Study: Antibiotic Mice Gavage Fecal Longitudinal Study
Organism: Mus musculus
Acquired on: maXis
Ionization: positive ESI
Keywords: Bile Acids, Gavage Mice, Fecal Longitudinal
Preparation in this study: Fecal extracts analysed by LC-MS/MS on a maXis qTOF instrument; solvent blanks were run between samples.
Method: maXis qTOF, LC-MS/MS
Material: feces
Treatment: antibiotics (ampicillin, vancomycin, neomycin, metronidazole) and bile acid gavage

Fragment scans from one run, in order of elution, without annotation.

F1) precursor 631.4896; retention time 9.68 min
m/z | intensidade
:--- | :---
121.0995 | 40
147.1136 | 40
161.1352 | 52
175.1514 | 44
216.1446 | 47
299.0611 | 49
321.2378 | 266
322.2493 | 87
333.2387 | 999
334.2420 | 207
470.3446 | 60
523.4691 | 43
571.2095 | 42
631.4982 | 55

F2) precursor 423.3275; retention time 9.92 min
m/z | intensidade
:--- | :---
109.1017 | 75
113.0006 | 74
205.1250 | 128
251.0807 | 999
252.0867 | 143
273.1734 | 60
308.1475 | 125
352.2114 | 52

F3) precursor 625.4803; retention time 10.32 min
m/z | intensidade
:--- | :---
127.1082 | 48
148.1218 | 41
250.9251 | 42
277.2171 | 60
282.2721 | 42
290.9261 | 46
332.2246 | 44
371.9753 | 54
413.9698 | 50
476.0013 | 45
540.0010 | 91
558.0124 | 132
621.7218 | 61
621.9421 | 46
622.0282 | 999
623.0359 | 403
625.4831 | 62

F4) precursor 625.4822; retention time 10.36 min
m/z | intensidade
:--- | :---
149.9450 | 41
175.1409 | 61
189.0129 | 50
227.1290 | 42
231.1487 | 62
263.1338 | 42
263.1649 | 42
267.8970 | 41
269.9360 | 45
355.0717 | 42
387.3234 | 46
413.9742 | 83
455.9861 | 51
477.9920 | 98
540.0070 | 151
540.9957 | 130
558.0184 | 67
622.0281 | 999
623.0450 | 315
623.4633 | 44

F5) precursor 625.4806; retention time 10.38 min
m/z | intensidade
:--- | :---
191.1345 | 42
209.0630 | 44
227.9595 | 64
259.1714 | 48
283.2767 | 46
288.9409 | 88
311.9499 | 56
331.9364 | 64
540.0128 | 175
541.0076 | 138
542.0132 | 69
558.0092 | 157
558.4730 | 54
622.0297 | 999
623.0319 | 329
623.4643 | 52
625.4894 | 79

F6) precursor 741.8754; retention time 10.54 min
m/z | intensidade
:--- | :---
87.0433 | 224
99.0833 | 144
115.0762 | 369
117.0907 | 719
133.0875 | 143
137.1049 | 221
157.1214 | 403
175.1315 | 999
186.1205 | 323
215.1474 | 283
233.1737 | 739
234.1755 | 163
244.1647 | 145
291.2130 | 210
302.2060 | 188
371.2395 | 214
425.3072 | 171
447.2932 | 438
505.3342 | 288
563.3724 | 185
621.4137 | 180
679.4617 | 312

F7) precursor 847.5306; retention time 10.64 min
m/z | intensidade
:--- | :---
89.0590 | 69
117.0922 | 129
133.0874 | 79
147.1021 | 104
157.1199 | 78
175.1331 | 117
191.1279 | 94
221.0039 | 77
223.0573 | 67
233.1722 | 85
299.0623 | 106
355.0679 | 178
356.0783 | 67
429.0865 | 66
643.5181 | 91
653.5388 | 72
664.6379 | 66
669.5050 | 88
671.5196 | 104
675.5375 | 90
682.6367 | 137
847.5333 | 999

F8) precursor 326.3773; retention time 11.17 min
m/z | intensidade
:--- | :---
131.0463 | 49
184.2051 | 177
186.2205 | 999
187.2234 | 135
326.3798 | 747

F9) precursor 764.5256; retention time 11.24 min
m/z | intensidade
:--- | :---
117.0900 | 141
157.1059 | 134
186.1238 | 260
215.1445 | 205
244.1669 | 236
247.8287 | 233
267.1773 | 180
273.1878 | 180
380.2465 | 142
389.2504 | 115
409.2654 | 193
438.2881 | 272
438.7909 | 144
447.2881 | 163
467.3060 | 303
467.8121 | 130
496.3302 | 153
505.3333 | 112
525.3499 | 120
563.3789 | 118
737.5075 | 164
764.5265 | 999

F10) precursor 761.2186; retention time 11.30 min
m/z | intensidade
:--- | :---
99.0789 | 317
117.0906 | 589
157.1040 | 370
157.1234 | 645
175.1335 | 999
186.1261 | 681
215.1478 | 522
233.1737 | 700
244.1663 | 382
247.8281 | 476
273.1897 | 669
302.2077 | 366
305.8676 | 342
380.2512 | 299
389.2535 | 547
409.2693 | 497
409.7649 | 346
438.2925 | 569
447.2935 | 448
467.3086 | 482
679.4647 | 392
737.5002 | 490

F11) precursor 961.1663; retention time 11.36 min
m/z | intensidade
:--- | :---
101.0955 | 142
115.0772 | 117
117.0893 | 243
157.1232 | 144
159.1336 | 131
175.1302 | 276
177.1223 | 159
215.1477 | 183
233.1731 | 244
244.1690 | 207
273.1976 | 156
302.7058 | 127
331.2165 | 148
331.7355 | 118
389.2675 | 103
505.3346 | 122
621.4178 | 203
679.4561 | 127
737.4915 | 170
795.5449 | 104
958.6875 | 223
961.1679 | 999

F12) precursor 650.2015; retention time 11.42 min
m/z | intensidade
:--- | :---
157.1191 | 84
175.1329 | 128
186.1246 | 142
197.1139 | 121
203.1363 | 84
215.1402 | 145
216.9242 | 79
255.1543 | 80
273.1847 | 102
389.2548 | 104
390.2497 | 97
409.2603 | 112
438.2930 | 90
447.2939 | 218
448.3128 | 140
505.3307 | 103
525.8550 | 81
563.3818 | 232
621.4213 | 215
647.5378 | 176
648.1094 | 999
648.4412 | 924

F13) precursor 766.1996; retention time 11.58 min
m/z | intensidade
:--- | :---
117.0917 | 90
157.1218 | 108
215.1450 | 156
233.1732 | 86
244.1711 | 93
273.1854 | 97
380.2512 | 118
409.2633 | 134
409.7726 | 144
438.2863 | 208
467.3077 | 171
467.8138 | 91
496.3297 | 180
496.8364 | 157
525.3414 | 91
554.3713 | 91
639.4948 | 398
640.5049 | 172
737.4980 | 120
738.5054 | 85
764.1897 | 884
764.5299 | 999

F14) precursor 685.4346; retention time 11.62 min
m/z | intensidade
:--- | :---
551.3238 | 46
619.4600 | 55
685.4445 | 999

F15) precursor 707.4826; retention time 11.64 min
m/z | intensidade
:--- | :---
135.0018 | 47
359.2650 | 95
376.9563 | 58
424.0771 | 54
551.3339 | 51
639.4981 | 999
640.4945 | 614
641.5021 | 147

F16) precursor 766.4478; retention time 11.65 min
m/z | intensidade
:--- | :---
99.0798 | 59
101.0732 | 106
157.1044 | 82
186.1256 | 79
233.1771 | 76
380.2486 | 123
389.2463 | 71
409.2670 | 58
447.2923 | 72
467.3088 | 88
467.8007 | 66
496.3257 | 64
525.3436 | 52
525.8492 | 87
639.4968 | 999
640.4968 | 464
641.4988 | 89
737.4866 | 62
738.4915 | 55
764.1917 | 276
764.5295 | 207
764.8607 | 255

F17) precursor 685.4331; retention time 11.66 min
m/z | intensidade
:--- | :---
158.9635 | 9
329.0188 | 10
496.2608 | 18
685.4337 | 999

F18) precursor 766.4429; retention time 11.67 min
m/z | intensidade
:--- | :---
101.0703 | 126
117.0917 | 49
157.1034 | 60
186.1248 | 135
351.2314 | 55
381.2462 | 53
389.2541 | 80
409.2695 | 98
409.7685 | 68
438.2852 | 116
438.7883 | 59
447.2932 | 80
525.8486 | 83
563.3810 | 91
621.4075 | 64
639.4972 | 999
640.4989 | 519
641.5036 | 81
737.5003 | 50
764.1953 | 467
764.5140 | 267
764.8692 | 197

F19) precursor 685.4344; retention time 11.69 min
m/z | intensidade
:--- | :---
300.7820 | 7
685.4343 | 999

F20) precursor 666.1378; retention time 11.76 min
m/z | intensidade
:--- | :---
157.1224 | 371
175.1329 | 432
186.1268 | 769
197.1155 | 291
215.1467 | 556
233.1732 | 609
244.1662 | 576
273.1869 | 496
302.2053 | 321
380.2476 | 448
389.2503 | 657
409.2668 | 297
438.2852 | 600
438.7959 | 284
447.2923 | 999
505.3299 | 770
563.3642 | 291
564.3748 | 349
607.3924 | 353
608.3929 | 451
621.4193 | 579
663.4469 | 465

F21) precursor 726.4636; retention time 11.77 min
m/z | intensidade
:--- | :---
685.4333 | 999
686.4368 | 526
687.4338 | 110

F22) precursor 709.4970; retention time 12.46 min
m/z | intensidade
:--- | :---
122.0203 | 47
123.1155 | 43
134.0991 | 40
221.0277 | 49
339.2837 | 53
359.2648 | 43
604.9422 | 49
641.5103 | 999
642.4439 | 66
642.5111 | 296
643.5112 | 115

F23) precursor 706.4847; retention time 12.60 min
m/z | intensidade
:--- | :---
224.0749 | 46
233.1814 | 50
389.2503 | 75
447.2883 | 52
563.3799 | 48
568.9681 | 60
641.4177 | 101
641.5154 | 999
642.4316 | 52
642.5103 | 284

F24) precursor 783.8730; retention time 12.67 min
m/z | intensidade
:--- | :---
117.0906 | 150
157.1233 | 117
175.1307 | 124
186.1221 | 134
206.1388 | 130
215.1490 | 177
233.1730 | 197
244.1662 | 154
247.8326 | 122
267.1793 | 129
273.1872 | 161
380.2542 | 142
409.2681 | 196
438.2878 | 222
447.2873 | 140
467.3097 | 229
496.3275 | 171
496.8257 | 133
505.3376 | 105
525.3502 | 129
554.3784 | 136
783.8734 | 999

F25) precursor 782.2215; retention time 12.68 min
m/z | intensidade
:--- | :---
117.0909 | 679
175.1343 | 817
186.1209 | 725
215.1452 | 600
233.1759 | 677
244.1656 | 644
247.8302 | 671
248.1667 | 501
273.1867 | 999
302.2058 | 518
305.8732 | 428
380.2417 | 616
409.2595 | 390
438.2853 | 764
447.2932 | 473
467.3112 | 795
496.3267 | 555
525.3462 | 809
612.4153 | 439
621.4232 | 485
642.5217 | 403
679.4697 | 530

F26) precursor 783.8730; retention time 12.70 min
m/z | intensidade
:--- | :---
117.0917 | 74
157.1185 | 68
175.1327 | 75
186.1254 | 132
215.1449 | 118
247.8304 | 70
302.2057 | 68
380.2450 | 105
389.2555 | 89
409.2699 | 156
438.7913 | 82
447.2928 | 67
467.3076 | 100
496.3301 | 104
496.8368 | 82
505.3336 | 73
554.3760 | 79
583.3952 | 80
583.8981 | 72
621.4206 | 64
679.4649 | 73
783.8733 | 999

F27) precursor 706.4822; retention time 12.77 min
m/z | intensidade
:--- | :---
117.0922 | 213
175.1321 | 213
186.1277 | 337
215.1488 | 137
228.8120 | 133
233.1741 | 186
273.1891 | 223
302.2026 | 167
325.2229 | 175
331.2247 | 130
351.7229 | 130
380.2506 | 527
389.2464 | 284
409.2705 | 215
438.2833 | 137
445.2880 | 130
447.2968 | 272
563.3837 | 263
621.4103 | 143
641.5104 | 146
679.4637 | 246
706.4813 | 999

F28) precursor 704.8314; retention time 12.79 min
m/z | intensidade
:--- | :---
115.0745 | 490
157.1044 | 460
157.1221 | 999
175.1356 | 720
186.1255 | 928
215.1411 | 904
226.9516 | 420
233.1737 | 566
244.1651 | 439
267.1840 | 402
291.2209 | 586
302.2117 | 666
313.1991 | 388
380.2552 | 480
389.2486 | 673
409.2586 | 417
438.2838 | 744
447.2911 | 555
505.3385 | 464
563.3831 | 442
621.4202 | 813
679.4553 | 755

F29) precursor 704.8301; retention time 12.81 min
m/z | intensidade
:--- | :---
117.0931 | 392
157.1028 | 313
157.1213 | 433
175.1325 | 360
186.1251 | 999
215.1430 | 831
233.1761 | 387
244.1668 | 231
273.1877 | 490
302.2101 | 292
380.2471 | 507
389.2499 | 362
409.2684 | 268
409.7695 | 443
438.2891 | 605
447.2986 | 650
467.3091 | 957
496.3352 | 623
505.3380 | 438
563.3788 | 608
621.4219 | 435
679.4608 | 521

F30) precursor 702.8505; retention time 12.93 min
m/z | intensidade
:--- | :---
157.1203 | 322
175.1328 | 302
186.1248 | 752
197.1145 | 254
215.1437 | 999
233.1758 | 491
244.1664 | 419
273.1868 | 368
322.2017 | 253
331.2094 | 317
380.2448 | 312
389.2568 | 399
409.2691 | 516
438.2851 | 325
438.7892 | 323
447.2930 | 456
467.3071 | 360
487.3238 | 294
496.3326 | 396
505.3368 | 489
621.4204 | 289
679.4568 | 298

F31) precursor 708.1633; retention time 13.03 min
m/z | intensidade
:--- | :---
186.1238 | 72
273.1889 | 64
380.2470 | 47
409.2666 | 78
447.2928 | 69
467.3093 | 45
706.1484 | 935
706.4868 | 999
